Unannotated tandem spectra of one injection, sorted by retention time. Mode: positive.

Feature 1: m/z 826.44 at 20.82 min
(338.45,14)
(561.46,23)
(572.65,7)
(621.81,8)
(639.64,12)
(669.63,29)
(671.52,12)
(712.37,25)
(721.83,8)
(724.32,12)
(737.63,57)
(740.37,100)
(748.68,12)
(755.33,15)
(757.60,14)
(758.59,8)
(760.98,6)
(779.99,19)
(782.77,11)
(787.74,12)
(794.31,15)
(795.90,28)
(797.16,10)
(800.18,16)
(807.07,56)
(811.46,74)
(812.34,35)
(817.28,8)

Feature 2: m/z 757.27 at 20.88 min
(284.37,14)
(307.38,19)
(372.45,11)
(378.30,19)
(427.60,13)
(435.57,17)
(454.55,38)
(470.00,14)
(535.12,26)
(539.56,14)
(541.65,14)
(555.88,27)
(582.54,13)
(642.43,12)
(653.64,100)
(659.53,18)
(668.41,30)
(669.87,19)
(695.49,16)
(697.43,100)
(699.58,18)
(712.95,29)
(713.83,67)
(734.80,98)
(735.59,28)
(739.43,23)
(745.67,55)
(752.77,15)

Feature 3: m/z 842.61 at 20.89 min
(238.24,15)
(601.49,18)
(637.97,36)
(643.26,28)
(670.49,22)
(705.48,14)
(741.16,46)
(743.15,16)
(754.69,15)
(755.63,13)
(756.91,10)
(771.83,20)
(774.70,7)
(777.37,21)
(779.64,14)
(785.57,11)
(788.28,33)
(789.86,9)
(796.65,25)
(798.76,100)
(807.32,33)
(812.47,14)
(813.98,21)
(819.05,14)
(823.01,14)
(824.42,28)
(826.90,12)
(842.38,55)

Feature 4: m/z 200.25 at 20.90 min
(70.92,29)
(71.76,2)
(73.64,2)
(74.78,2)
(84.91,24)
(101.92,6)
(102.95,11)
(111.03,1)
(159.37,2)
(172.01,4)
(182.00,9)
(200.28,100)

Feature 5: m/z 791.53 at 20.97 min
(381.50,9)
(417.44,5)
(435.47,13)
(453.53,5)
(477.43,4)
(495.37,4)
(653.59,8)
(659.35,4)
(669.76,3)
(671.54,5)
(687.53,8)
(713.62,3)
(727.76,4)
(729.59,64)
(731.60,47)
(746.90,19)
(747.59,100)
(773.57,79)

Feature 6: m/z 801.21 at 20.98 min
(255.21,11)
(315.53,7)
(489.29,10)
(503.32,9)
(585.80,13)
(627.53,11)
(670.12,14)
(686.61,14)
(691.36,7)
(702.70,10)
(703.77,11)
(712.94,8)
(723.06,9)
(725.58,18)
(726.50,17)
(743.55,8)
(745.56,100)
(746.66,53)
(757.31,14)
(767.51,24)
(768.37,11)
(769.23,23)
(778.80,25)
(782.72,13)
(783.75,26)
(789.75,81)
(790.66,11)
(793.60,9)

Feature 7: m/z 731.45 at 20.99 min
(218.97,3)
(381.45,3)
(417.40,19)
(435.47,39)
(453.53,11)
(477.52,6)
(495.44,12)
(653.62,15)
(670.98,10)
(671.73,100)
(713.41,10)

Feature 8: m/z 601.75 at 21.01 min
(187.28,4)
(193.24,4)
(218.65,5)
(240.17,11)
(289.47,13)
(335.45,9)
(341.34,6)
(351.38,8)
(363.47,20)
(365.59,18)
(381.75,6)
(391.70,8)
(427.59,8)
(451.41,28)
(455.41,4)
(458.98,7)
(469.60,18)
(519.55,4)
(525.38,6)
(533.03,6)
(538.56,10)
(543.29,15)
(556.50,7)
(562.74,10)
(571.09,15)
(579.71,5)
(583.65,33)
(601.66,100)

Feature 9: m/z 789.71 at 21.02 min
(667.67,3)
(685.73,5)
(727.63,61)
(745.64,100)
(771.63,62)

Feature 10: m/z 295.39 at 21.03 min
(138.95,4)
(161.04,5)
(195.14,7)
(203.13,8)
(221.05,100)
(225.05,5)
(239.06,56)
(249.17,9)
(259.25,3)
(267.29,5)
(277.26,16)

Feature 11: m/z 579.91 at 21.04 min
(177.09,8)
(206.09,7)
(221.14,24)
(243.20,17)
(283.35,7)
(324.14,5)
(325.33,5)
(341.12,6)
(409.24,4)
(418.93,8)
(420.68,8)
(421.56,8)
(423.71,10)
(435.75,6)
(443.88,6)
(451.37,4)
(461.33,7)
(464.43,7)
(486.46,7)
(511.29,6)
(516.57,14)
(519.39,8)
(533.79,5)
(543.45,5)
(561.80,35)
(562.71,14)
(571.09,7)
(579.64,100)

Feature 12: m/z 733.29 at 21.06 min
(385.30,3)
(399.41,5)
(400.41,3)
(409.54,6)
(418.50,11)
(435.58,12)
(436.45,29)
(453.36,5)
(454.45,13)
(478.48,8)
(495.42,4)
(496.66,12)
(616.97,8)
(618.71,5)
(628.99,4)
(654.51,14)
(671.85,12)
(672.56,100)
(673.66,10)
(714.48,10)
(715.81,7)

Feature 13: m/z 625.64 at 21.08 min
(227.20,14)
(261.30,7)
(409.44,8)
(415.44,9)
(421.51,25)
(437.25,11)
(467.29,7)
(473.96,8)
(475.40,16)
(493.11,11)
(494.02,11)
(494.73,8)
(499.52,7)
(503.19,18)
(507.75,10)
(509.97,16)
(527.51,100)
(540.56,9)
(555.10,7)
(565.48,30)
(579.42,21)
(588.44,18)
(589.26,9)
(591.50,12)
(611.43,17)
(614.46,13)
(619.65,17)
(625.73,45)

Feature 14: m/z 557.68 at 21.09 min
(177.14,22)
(199.13,27)
(221.12,21)
(243.28,12)
(259.18,8)
(283.52,16)
(287.05,10)
(309.18,29)
(369.39,23)
(370.62,17)
(385.44,8)
(397.18,21)
(425.33,19)
(441.33,21)
(442.07,17)
(473.21,8)
(483.62,12)
(490.69,14)
(494.39,100)
(497.20,13)
(499.48,10)
(506.56,24)
(521.49,10)
(528.91,10)
(536.10,21)
(539.49,47)
(548.33,27)
(557.66,31)

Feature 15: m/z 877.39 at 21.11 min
(247.36,8)
(305.24,20)
(333.37,6)
(337.25,7)
(351.46,9)
(381.44,13)
(399.54,9)
(417.40,9)
(423.56,10)
(435.58,41)
(441.43,11)
(477.46,20)
(495.47,21)
(555.59,12)
(739.45,7)
(745.48,8)
(747.55,11)
(757.49,36)
(783.04,12)
(799.59,18)
(814.67,9)
(817.53,100)
(832.77,7)
(833.47,9)
(848.63,8)
(853.21,7)
(859.54,85)
(863.27,26)

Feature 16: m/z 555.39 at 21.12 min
(177.01,7)
(188.09,12)
(209.99,17)
(228.95,6)
(232.19,12)
(254.08,25)
(273.44,15)
(276.20,21)
(295.28,22)
(297.98,10)
(305.35,5)
(317.31,27)
(333.42,7)
(339.33,16)
(343.42,7)
(361.27,14)
(375.37,9)
(387.48,13)
(435.47,8)
(483.55,54)
(487.11,5)
(495.63,15)
(502.59,9)
(524.43,7)
(525.43,6)
(535.87,7)
(537.49,12)
(546.52,100)

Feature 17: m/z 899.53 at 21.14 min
(577.50,5)
(595.76,4)
(691.66,5)
(751.61,21)
(795.71,12)
(811.59,69)
(839.65,6)
(855.69,100)

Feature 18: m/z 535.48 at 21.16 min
(176.95,21)
(199.02,20)
(215.11,11)
(221.12,50)
(243.01,12)
(259.11,9)
(262.24,25)
(265.11,30)
(277.21,5)
(286.89,8)
(321.31,11)
(365.08,20)
(366.42,6)
(397.13,6)
(399.64,7)
(406.58,12)
(445.58,11)
(450.36,15)
(460.85,8)
(463.20,9)
(472.33,67)
(475.53,17)
(490.33,5)
(513.58,21)
(517.58,100)
(522.71,9)
(526.44,6)
(535.44,11)

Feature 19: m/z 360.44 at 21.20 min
(116.95,9)
(119.00,74)
(161.20,7)
(162.22,7)
(163.78,61)
(164.42,16)
(212.15,3)
(240.32,100)
(241.83,6)
(268.43,24)
(317.03,5)
(342.17,4)
(360.13,28)

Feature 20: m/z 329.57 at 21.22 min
(143.11,3)
(203.39,3)
(250.46,3)
(255.07,11)
(270.58,11)
(271.40,16)
(311.16,3)
(314.16,17)
(329.48,100)

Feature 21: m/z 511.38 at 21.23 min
(232.04,4)
(253.99,8)
(276.10,6)
(295.16,5)
(298.10,5)
(317.33,10)
(320.29,6)
(339.26,4)
(361.47,4)
(433.57,5)
(439.52,30)
(443.43,4)
(451.54,16)
(493.45,8)
(502.50,100)

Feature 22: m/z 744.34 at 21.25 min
(332.59,12)
(551.07,7)
(553.23,4)
(570.88,7)
(586.68,8)
(594.35,4)
(600.58,4)
(616.51,5)
(628.34,6)
(642.97,6)
(664.39,13)
(680.58,5)
(682.07,6)
(684.63,8)
(696.43,16)
(700.69,5)
(706.72,6)
(708.55,4)
(711.59,4)
(712.61,4)
(715.32,5)
(719.64,3)
(721.69,6)
(725.80,100)
(726.75,56)
(727.73,23)
(729.56,16)
(730.75,85)

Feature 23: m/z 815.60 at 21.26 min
(415.57,3)
(433.55,9)
(451.57,6)
(693.57,4)
(711.65,21)
(727.68,3)
(737.62,23)
(755.54,100)
(771.55,13)
(797.57,16)

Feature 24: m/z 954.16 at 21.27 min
(451.73,31)
(490.56,7)
(563.53,6)
(613.51,11)
(682.21,12)
(766.68,13)
(780.58,49)
(783.16,6)
(826.87,8)
(837.69,23)
(838.30,19)
(849.58,11)
(876.41,14)
(886.04,100)
(893.28,5)
(917.37,19)
(936.84,15)
(938.23,12)
(939.64,66)
(940.61,16)

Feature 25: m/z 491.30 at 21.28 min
(155.08,7)
(177.23,26)
(199.23,13)
(221.08,46)
(243.06,43)
(259.13,8)
(261.57,4)
(265.19,10)
(283.37,5)
(287.11,14)
(291.65,10)
(306.01,5)
(321.53,4)
(349.26,8)
(355.16,6)
(357.14,6)
(371.39,14)
(417.42,11)
(428.33,100)
(431.02,20)
(433.40,10)
(441.20,4)
(447.84,5)
(461.24,9)
(469.60,11)
(473.41,55)
(478.96,4)
(491.43,6)

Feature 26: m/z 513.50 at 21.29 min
(199.12,10)
(220.96,7)
(249.51,7)
(265.21,13)
(273.05,6)
(286.94,8)
(339.34,9)
(345.46,6)
(363.16,6)
(365.39,7)
(381.54,41)
(389.48,6)
(399.50,27)
(417.40,28)
(418.59,7)
(435.57,85)
(441.17,11)
(444.85,10)
(450.52,13)
(452.67,15)
(453.61,91)
(454.63,10)
(455.64,9)
(477.59,15)
(491.54,11)
(495.41,100)
(503.89,25)
(504.61,15)

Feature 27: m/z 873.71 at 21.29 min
(536.46,5)
(551.63,27)
(569.65,100)
(725.64,4)
(767.51,14)
(769.43,4)
(785.65,22)
(787.56,3)
(811.60,22)
(829.53,38)
(855.60,30)
(873.79,3)

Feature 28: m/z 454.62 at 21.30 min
(258.41,6)
(259.99,3)
(267.33,4)
(287.17,9)
(310.43,3)
(311.44,4)
(320.59,5)
(322.53,3)
(338.50,4)
(339.46,6)
(340.34,3)
(352.54,3)
(362.40,3)
(364.41,8)
(366.51,17)
(367.46,3)
(374.19,4)
(381.35,3)
(382.48,10)
(383.40,4)
(384.29,13)
(386.45,20)
(391.35,4)
(409.56,7)
(418.60,13)
(425.57,11)
(426.58,4)
(436.56,100)

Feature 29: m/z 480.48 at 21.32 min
(144.19,5)
(166.07,7)
(176.98,7)
(188.11,23)
(210.03,52)
(215.09,6)
(217.09,5)
(232.21,36)
(251.07,15)
(254.22,26)
(259.14,8)
(261.18,4)
(273.18,33)
(276.25,12)
(289.28,5)
(295.30,33)
(298.16,5)
(317.30,14)
(333.34,9)
(339.25,18)
(343.46,6)
(373.50,5)
(375.34,8)
(395.34,8)
(417.37,100)
(419.50,9)
(436.30,7)
(458.43,6)

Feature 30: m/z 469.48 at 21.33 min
(145.89,4)
(154.94,7)
(167.74,5)
(175.26,5)
(177.06,11)
(199.18,31)
(215.18,10)
(221.15,20)
(243.05,36)
(259.21,10)
(265.13,21)
(267.36,4)
(277.41,4)
(283.75,7)
(287.18,7)
(295.33,4)
(309.12,5)
(310.82,4)
(321.18,5)
(329.32,9)
(358.10,5)
(363.89,4)
(384.49,7)
(397.35,4)
(406.27,100)
(415.43,4)
(433.42,18)
(451.50,59)

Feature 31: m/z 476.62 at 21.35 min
(232.14,5)
(263.14,4)
(283.48,6)
(305.20,8)
(329.21,8)
(338.20,8)
(347.59,6)
(355.86,4)
(358.16,8)
(359.47,10)
(360.44,8)
(371.02,13)
(376.60,7)
(380.93,10)
(398.49,8)
(408.09,5)
(417.36,7)
(421.68,7)
(428.43,7)
(435.24,19)
(438.50,5)
(440.64,8)
(447.56,4)
(449.49,6)
(458.85,33)
(459.52,31)
(470.53,8)
(476.47,100)

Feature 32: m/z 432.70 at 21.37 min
(159.32,12)
(199.66,9)
(201.17,10)
(232.35,10)
(251.98,9)
(295.13,12)
(311.71,11)
(312.36,63)
(313.43,67)
(314.46,12)
(323.40,12)
(331.58,13)
(332.43,16)
(343.92,10)
(371.58,49)
(372.44,33)
(373.34,54)
(374.24,18)
(374.89,30)
(379.99,13)
(383.53,30)
(388.41,28)
(391.41,27)
(403.37,37)
(414.29,45)
(415.52,100)
(424.58,10)
(432.52,37)

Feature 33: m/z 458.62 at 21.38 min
(144.00,9)
(165.98,14)
(176.94,4)
(188.08,25)
(210.12,30)
(215.07,4)
(229.08,5)
(232.17,37)
(251.13,12)
(254.27,41)
(259.15,5)
(273.31,34)
(276.12,17)
(287.17,4)
(289.35,8)
(295.11,24)
(297.82,4)
(317.16,17)
(331.41,4)
(333.18,10)
(339.23,6)
(373.30,5)
(375.38,4)
(391.13,4)
(395.31,100)
(395.97,16)
(419.44,5)
(436.60,5)

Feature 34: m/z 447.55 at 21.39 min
(133.02,9)
(155.05,15)
(177.04,23)
(199.04,30)
(215.23,6)
(221.16,26)
(243.19,26)
(265.27,19)
(284.24,4)
(287.10,5)
(331.11,3)
(362.42,6)
(384.35,100)
(387.18,5)
(390.21,8)
(397.27,4)
(404.03,4)
(406.22,11)
(429.55,34)
(430.31,5)
(431.26,5)

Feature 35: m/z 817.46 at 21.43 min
(287.10,4)
(305.15,4)
(307.29,3)
(381.51,7)
(417.53,18)
(435.53,26)
(453.55,10)
(477.59,6)
(495.56,4)
(700.17,3)
(721.70,3)
(739.65,12)
(757.61,100)
(789.21,3)
(799.31,7)
(799.92,4)

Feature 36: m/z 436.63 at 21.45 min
(133.02,4)
(143.98,4)
(165.94,14)
(170.98,4)
(177.11,4)
(188.01,13)
(210.01,26)
(215.19,5)
(229.14,5)
(232.01,31)
(232.71,4)
(251.30,12)
(253.97,15)
(273.18,9)
(276.12,11)
(289.27,4)
(295.10,14)
(295.81,3)
(298.12,4)
(299.37,4)
(317.19,6)
(339.22,3)
(343.35,4)
(373.40,100)
(375.14,6)
(393.28,4)
(418.43,5)
(419.21,5)

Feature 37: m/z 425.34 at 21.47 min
(133.00,7)
(154.97,7)
(177.01,15)
(199.08,17)
(215.23,18)
(221.05,45)
(243.05,23)
(259.04,3)
(262.06,11)
(265.05,19)
(318.27,4)
(353.26,7)
(357.37,12)
(362.24,100)
(365.49,12)
(367.16,4)
(407.48,10)
(415.42,9)

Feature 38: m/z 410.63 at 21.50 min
(132.89,28)
(161.03,27)
(165.96,15)
(177.04,12)
(179.26,12)
(183.14,18)
(196.26,10)
(211.22,56)
(214.27,10)
(218.47,100)
(228.62,14)
(265.93,10)
(279.36,31)
(283.04,11)
(284.49,19)
(291.53,37)
(295.27,87)
(297.11,34)
(339.35,9)
(340.37,68)
(342.94,82)
(350.48,14)
(351.24,15)
(352.53,20)
(353.35,30)
(367.35,20)
(368.32,38)
(402.44,27)

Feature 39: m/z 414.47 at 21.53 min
(132.99,7)
(143.98,3)
(165.88,10)
(170.92,4)
(177.01,4)
(188.05,20)
(210.07,35)
(229.00,3)
(232.17,23)
(251.16,8)
(254.01,24)
(273.26,18)
(276.10,5)
(295.34,9)
(298.15,4)
(307.26,4)
(317.31,11)
(325.47,4)
(329.20,8)
(351.35,100)
(357.33,4)
(375.53,3)
(377.53,4)
(392.27,4)
(396.56,4)

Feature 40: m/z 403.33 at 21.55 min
(132.94,8)
(155.05,10)
(177.12,25)
(199.13,29)
(220.99,16)
(239.94,6)
(243.08,25)
(264.88,6)
(268.36,4)
(283.44,38)
(284.39,14)
(287.18,4)
(310.55,18)
(311.42,3)
(321.36,5)
(340.28,100)
(343.28,4)
(357.00,4)
(371.49,7)
(373.31,3)
(384.56,4)
(385.50,29)

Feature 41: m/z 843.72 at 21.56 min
(284.25,2)
(437.27,2)
(503.51,3)
(555.19,6)
(557.54,6)
(580.64,2)
(600.56,6)
(607.31,4)
(623.84,2)
(625.49,4)
(643.18,2)
(653.69,7)
(685.76,2)
(689.42,5)
(745.70,6)
(747.15,3)
(755.63,5)
(769.57,2)
(781.95,3)
(783.61,23)
(786.01,21)
(793.65,5)
(797.72,3)
(799.67,11)
(820.67,7)
(825.33,8)
(826.17,6)
(843.85,100)

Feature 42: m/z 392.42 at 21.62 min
(133.06,4)
(143.98,3)
(165.84,8)
(188.05,14)
(210.09,18)
(232.13,33)
(251.08,5)
(254.17,11)
(273.18,6)
(276.14,5)
(285.12,3)
(295.18,15)
(307.17,4)
(317.28,6)
(329.36,100)
(377.48,3)

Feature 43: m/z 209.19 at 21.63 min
(82.81,5)
(92.90,4)
(97.01,5)
(106.96,7)
(108.93,6)
(111.00,6)
(124.98,23)
(135.03,12)
(137.08,4)
(143.96,14)
(153.10,100)
(166.00,26)
(167.06,9)
(181.13,21)
(188.12,18)
(193.14,9)
(209.18,4)

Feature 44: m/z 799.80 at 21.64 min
(384.71,2)
(413.99,3)
(417.46,3)
(457.97,1)
(551.48,1)
(589.76,2)
(611.70,3)
(629.12,2)
(647.25,4)
(649.37,1)
(669.80,5)
(673.34,2)
(683.90,2)
(686.32,2)
(687.95,7)
(723.60,2)
(727.34,2)
(733.16,2)
(739.78,39)
(741.97,10)
(755.81,3)
(764.56,5)
(776.92,3)
(781.90,8)
(787.60,3)
(790.00,2)
(791.71,11)
(799.79,100)

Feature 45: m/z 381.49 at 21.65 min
(132.84,8)
(154.96,4)
(171.09,14)
(177.04,16)
(199.11,37)
(211.10,5)
(215.13,6)
(217.76,3)
(221.01,53)
(243.18,8)
(259.28,4)
(261.80,6)
(264.98,15)
(291.77,3)
(310.09,4)
(318.31,100)
(319.46,12)
(321.21,6)
(323.05,4)
(345.57,4)
(359.58,4)
(363.25,27)

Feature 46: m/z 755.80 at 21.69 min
(237.73,3)
(309.20,2)
(391.46,3)
(415.47,5)
(428.89,3)
(433.46,7)
(451.57,6)
(497.60,7)
(525.77,2)
(535.48,4)
(537.50,10)
(621.79,4)
(627.09,3)
(629.71,3)
(649.13,2)
(651.54,5)
(667.48,17)
(669.66,2)
(685.24,3)
(695.90,9)
(696.66,2)
(697.83,4)
(709.83,4)
(711.61,52)
(737.78,5)
(740.08,2)
(753.29,5)
(755.79,100)

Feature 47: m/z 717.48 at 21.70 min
(215.32,30)
(220.50,24)
(221.26,30)
(259.07,25)
(265.20,13)
(309.15,31)
(327.62,22)
(353.16,28)
(365.18,10)
(397.53,31)
(409.50,10)
(435.12,8)
(441.30,24)
(453.38,11)
(459.40,16)
(466.57,33)
(547.30,13)
(575.72,100)
(576.70,26)
(585.26,15)
(591.52,70)
(629.54,12)
(656.75,22)
(659.65,19)
(668.53,12)
(673.48,32)
(682.18,42)
(699.67,21)

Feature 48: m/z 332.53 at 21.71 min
(118.92,26)
(212.19,35)
(214.32,10)
(240.27,100)
(241.25,3)

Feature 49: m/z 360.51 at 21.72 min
(116.96,6)
(118.91,62)
(136.10,11)
(164.16,8)
(240.28,100)
(242.39,23)
(268.31,12)

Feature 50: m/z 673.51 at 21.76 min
(201.28,24)
(215.16,12)
(221.17,92)
(239.36,12)
(259.12,100)
(265.15,49)
(309.18,78)
(327.31,10)
(353.38,52)
(357.32,11)
(391.11,26)
(397.20,12)
(425.53,18)
(437.42,14)
(441.22,17)
(473.61,11)
(485.64,9)
(497.47,19)
(523.18,17)
(541.40,44)
(547.54,98)
(567.14,26)
(585.60,53)
(587.92,9)
(600.00,12)
(613.40,24)
(629.66,36)
(655.49,12)

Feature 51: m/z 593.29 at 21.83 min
(187.97,39)
(311.83,23)
(397.31,27)
(418.17,35)
(463.46,85)
(477.34,24)
(477.95,44)
(503.16,13)
(509.43,23)
(516.36,24)
(519.35,16)
(521.12,20)
(533.50,24)
(535.70,48)
(540.71,9)
(549.65,17)
(575.71,100)
(576.62,12)
(584.74,76)
(588.08,38)

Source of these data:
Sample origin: Actaea racemosa
Instrument: LTQ XL
Material: seed extract
Data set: Analysis of botanicals and botanical supplements by LC-MS/MS-based molecular networking: approaches for annotating plant metabolites and authentication
Repository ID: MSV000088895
